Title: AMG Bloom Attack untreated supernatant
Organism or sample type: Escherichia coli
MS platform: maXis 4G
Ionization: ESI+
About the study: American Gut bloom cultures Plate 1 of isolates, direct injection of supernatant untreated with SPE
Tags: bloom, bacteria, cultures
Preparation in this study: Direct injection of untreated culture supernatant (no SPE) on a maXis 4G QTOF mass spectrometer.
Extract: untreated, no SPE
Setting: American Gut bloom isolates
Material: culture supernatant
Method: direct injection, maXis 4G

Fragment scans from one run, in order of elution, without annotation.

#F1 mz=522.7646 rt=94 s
86.0962:10 107.0490:5 129.1026:4 136.0750:17 155.0813:9 233.1291:4 261.1242:100 262.1271:17 332.1466:10 341.2183:4

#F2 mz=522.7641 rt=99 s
86.0962:9 107.0490:6 129.1026:4 136.0758:19 154.0737:5 155.0816:7 261.1237:100 262.1271:17 332.1476:11 341.2211:4

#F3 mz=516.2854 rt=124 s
86.0968:61 118.0873:8 129.1023:8 171.1141:18 175.1095:18 244.1288:12 288.1933:100 289.1971:17 329.1841:5 345.1794:10

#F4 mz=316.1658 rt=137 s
86.0962:13 104.0529:16 112.0870:12 183.1252:13 188.0942:23 200.1514:16 201.1229:16 229.1550:40 272.1359:100 273.1377:10

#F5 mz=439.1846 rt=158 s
86.0752:45 116.0419:27 183.1047:54 211.0929:100 212.0960:13 229.0993:46 324.1495:56 325.1525:8 326.1288:38 439.1843:86

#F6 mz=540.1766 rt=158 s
86.0753:21 155.0798:13 183.1051:17 200.0910:57 211.0930:9 215.0867:100 216.0896:12 228.0790:14 308.1222:9 418.1416:8

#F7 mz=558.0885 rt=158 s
171.0765:4 199.0586:3 263.0260:29 264.0291:4 360.0373:100 361.0397:21

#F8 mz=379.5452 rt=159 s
102.0111:58 118.0356:100 120.0294:48 143.0564:57 171.0399:47 217.0405:90 227.0050:65 245.0234:79 268.0495:43 344.0352:76

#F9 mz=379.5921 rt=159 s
102.0232:46 118.0502:100 120.0441:36 143.0745:55 171.0606:45 217.0677:78 227.0345:47 245.0545:70 268.0841:46 344.0768:68

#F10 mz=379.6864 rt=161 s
102.0487:47 118.0794:89 120.0734:44 143.1097:54 171.1029:41 217.1212:100 227.0912:49 245.1143:79 268.1506:38 344.1602:66

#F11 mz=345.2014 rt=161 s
86.0910:32 110.0646:100 116.0629:29 166.0522:14 178.1237:35 183.1390:9 217.1389:11 223.1420:57 229.1414:82 251.1360:86

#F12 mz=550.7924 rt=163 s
136.0757:27 155.0817:18 183.1494:9 217.1340:13 230.1144:100 231.1171:12 235.1450:14 263.1398:9 337.2237:12 365.2198:17

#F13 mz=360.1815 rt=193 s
103.0395:27 156.0800:22 258.1471:27 270.1495:49 282.1504:41 300.1611:82 301.1690:17 324.1597:18 342.1678:18 360.1837:100

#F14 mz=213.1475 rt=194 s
149.0273:2 154.0717:2 157.1328:2 168.0453:2 168.0800:2 190.0568:3 196.0758:2 210.1054:2 211.1463:3 213.1473:100

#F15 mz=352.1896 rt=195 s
123.0563:17 137.1066:4 161.1080:6 179.0880:5 179.1188:67 180.1194:5 196.1201:4 235.1080:100 236.1139:8 352.1865:47

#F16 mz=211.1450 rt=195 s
98.0550:6 114.0914:5 139.1258:4 143.0581:4 144.0726:5 154.0496:5 155.1543:7 162.8886:4 182.1159:9 211.1458:100

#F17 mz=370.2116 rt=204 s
160.0521:22 178.0608:98 179.0602:14 183.1497:16 188.0479:16 206.0573:50 229.1562:49 273.1357:100 274.1386:21 301.1318:71

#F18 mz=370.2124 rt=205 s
178.0629:59 179.0647:8 183.1512:12 188.0463:10 206.0553:25 207.0602:10 229.1555:44 273.1362:100 274.1384:14 301.1310:57

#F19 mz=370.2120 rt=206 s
86.0955:16 160.0541:23 178.0590:100 183.1621:23 206.0556:62 229.1558:58 273.1348:99 274.1387:43 301.1270:97 302.1223:17

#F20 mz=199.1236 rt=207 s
80.0480:4 92.0553:4 108.0695:5 121.0703:4 123.0157:4 174.9833:4 181.0891:4 183.1104:4 193.0590:4 199.1248:100

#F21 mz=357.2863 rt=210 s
82.0636:11 156.0761:13 168.0798:10 175.1163:18 183.1765:11 227.1125:13 279.0815:10 315.1470:13 332.0147:16 357.2896:100

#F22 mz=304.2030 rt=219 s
133.0694:8 137.0716:15 146.0662:8 151.9775:7 176.1243:9 190.0990:19 219.0995:11 248.1428:56 268.1381:8 304.2050:100

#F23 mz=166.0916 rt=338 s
84.9568:9 103.0514:6 119.0497:7 120.0803:100 121.0829:9 124.0878:57 143.0132:8 149.0518:7 154.0643:6 166.0902:62

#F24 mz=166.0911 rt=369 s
84.9594:11 102.9696:5 120.0801:100 121.0843:12 124.0861:53 125.0727:9 137.0601:5 149.0592:5 149.0819:6 158.0874:6

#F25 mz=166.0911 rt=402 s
84.9607:6 98.0617:4 120.0811:100 120.1619:9 121.0874:22 124.0874:36 137.1089:4 148.0878:15 150.0394:5 166.0947:51

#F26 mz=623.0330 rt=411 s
245.9384:49 246.9242:60 247.9356:43 331.9550:43 393.9732:50 413.9739:48 475.9955:45 477.9893:59 540.0035:85 623.0366:100

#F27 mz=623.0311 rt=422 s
225.9301:31 243.9401:28 245.9375:78 246.9231:40 287.9455:26 393.9645:33 475.9953:29 540.0081:52 558.0133:27 623.0336:100

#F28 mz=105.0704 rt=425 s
103.0562:6 105.0706:100

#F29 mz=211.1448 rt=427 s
86.0946:25 98.0597:30 119.0676:9 152.1020:11 168.0784:8 183.1516:10 211.1457:100

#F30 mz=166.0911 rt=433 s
83.0586:4 103.0519:5 120.0803:100 121.0827:4 124.0861:41 125.0726:10 125.9910:5 131.0472:3 148.0880:6 149.0244:5

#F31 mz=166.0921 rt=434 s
82.0185:6 83.0590:7 103.0525:6 120.0803:100 121.0846:12 123.0371:7 124.0880:71 125.0872:8 126.1264:7 127.0507:6

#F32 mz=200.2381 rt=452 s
151.0207:7 155.1210:6 157.1744:7 159.0859:6 164.0911:7 164.9285:4 177.9609:13 181.0871:6 183.0687:5 200.2343:100

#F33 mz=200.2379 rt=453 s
114.0891:7 130.0430:7 134.0869:8 147.0777:7 153.9545:7 155.9752:7 159.9569:8 177.9597:7 183.0770:6 200.2397:100

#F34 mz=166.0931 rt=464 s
107.0584:3 120.0819:100 121.0821:5 124.0880:82 125.0906:5 129.1024:3 131.0479:8 135.0905:3 148.0866:6 166.0964:67

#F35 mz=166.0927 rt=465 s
107.0556:4 120.0230:4 120.0801:100 121.0843:13 124.0867:56 125.0853:9 129.1046:3 131.0457:3 149.0613:4 166.0966:79

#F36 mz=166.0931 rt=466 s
84.0434:5 95.0613:4 96.0795:6 119.0781:5 120.0810:100 121.0845:17 124.0875:99 125.0702:19 148.0881:12 166.0939:69

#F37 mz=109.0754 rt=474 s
78.9999:9 87.0021:10 97.0060:18 109.0764:100

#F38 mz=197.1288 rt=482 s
110.0709:10 126.0698:10 128.0505:10 153.1158:7 154.1038:11 167.0894:8 169.1675:9 171.0906:11 172.9812:9 197.1319:100

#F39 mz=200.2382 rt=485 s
96.9396:10 156.9873:11 184.0986:8 200.2422:100

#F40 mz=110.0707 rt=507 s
83.0639:6 92.0487:5 97.0089:10 106.0153:9 110.0697:100

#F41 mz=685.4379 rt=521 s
150.0578:2 166.0913:2 230.1093:3 422.3108:2 496.2758:2 547.4633:2 548.4760:2 549.4924:18 609.4037:2 685.4386:100

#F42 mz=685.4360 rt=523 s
117.0926:3 280.2667:4 383.1330:3 440.2101:3 496.2570:3 549.4842:13 550.4923:3 608.4118:3 665.4620:3 685.4347:100

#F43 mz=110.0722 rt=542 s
82.0659:4 89.0030:9 97.0085:4 110.0735:100

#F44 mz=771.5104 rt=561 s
81.0708:8 164.0128:5 176.9941:8 195.0039:96 577.5266:11 767.5351:12 767.5835:6 768.5565:11 769.4916:13 771.5123:100

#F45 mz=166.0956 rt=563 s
81.0421:3 120.0509:7 120.0799:45 121.0828:3 124.0867:60 125.0837:6 131.0514:3 148.0892:4 149.0651:4 166.0966:100

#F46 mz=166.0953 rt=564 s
84.0446:4 107.0569:7 110.0819:4 120.0807:89 124.0622:7 124.0872:76 125.0813:11 137.0755:7 148.0848:6 166.0982:100

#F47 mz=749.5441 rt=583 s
197.0827:9 198.0853:5 206.1480:8 577.5162:15 578.5197:10 605.5479:17 606.5488:10 746.1956:6 746.7091:7 749.5484:100

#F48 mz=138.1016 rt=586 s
97.0757:6 120.0832:12 121.0767:18 124.0484:11 138.1013:100

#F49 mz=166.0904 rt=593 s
103.0551:5 104.0579:3 107.0583:4 120.0798:100 121.0869:3 124.0867:50 125.0836:3 125.1079:3 131.0492:5 149.0620:7

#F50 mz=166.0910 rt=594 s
103.0557:6 107.0417:4 120.0807:100 120.1046:3 121.0868:7 123.0962:3 124.0875:69 125.0864:9 131.0512:3 148.0871:9

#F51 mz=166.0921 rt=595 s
83.0611:4 84.0428:4 107.0579:5 120.0803:100 121.0865:4 123.0883:4 124.0872:76 125.0852:8 131.0478:5 148.0892:4

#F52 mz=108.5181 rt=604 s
77.9999:10 85.9952:6 86.0078:7 87.0039:100 95.0101:6 96.0101:91 97.0121:10 98.0126:12 106.0163:14 107.0179:7

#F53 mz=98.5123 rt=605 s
77.9977:16 82.9948:4 86.0120:4 87.0042:100 88.0037:17 88.9544:4 88.9659:3 90.9465:7 96.0089:76 97.0098:38

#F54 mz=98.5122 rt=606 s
77.9986:4 86.0064:4 87.0041:93 88.0045:6 88.9523:2 89.0021:3 90.9476:6 95.0123:3 96.0094:100 97.0094:18

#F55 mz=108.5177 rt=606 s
77.9977:4 86.0066:8 87.0045:100 95.0115:6 96.0096:67 99.9487:3 105.0154:8

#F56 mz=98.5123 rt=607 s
77.9986:7 87.0045:100 88.0054:4 90.9483:3 95.0112:2 96.0096:98 97.0097:11

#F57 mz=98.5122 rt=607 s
77.9992:8 86.0073:2 87.0043:100 88.0046:5 90.9462:2 95.0124:3 96.0094:83 97.0105:8

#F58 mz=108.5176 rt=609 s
77.9984:10 86.0063:12 87.0043:100 90.9481:3 95.0119:6 96.0093:70 98.0147:2 99.9480:2 105.0144:10

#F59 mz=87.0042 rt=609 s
76.9951:100 87.0033:100

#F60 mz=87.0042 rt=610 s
75.9256:20 77.0054:28 77.9981:42 87.0039:100
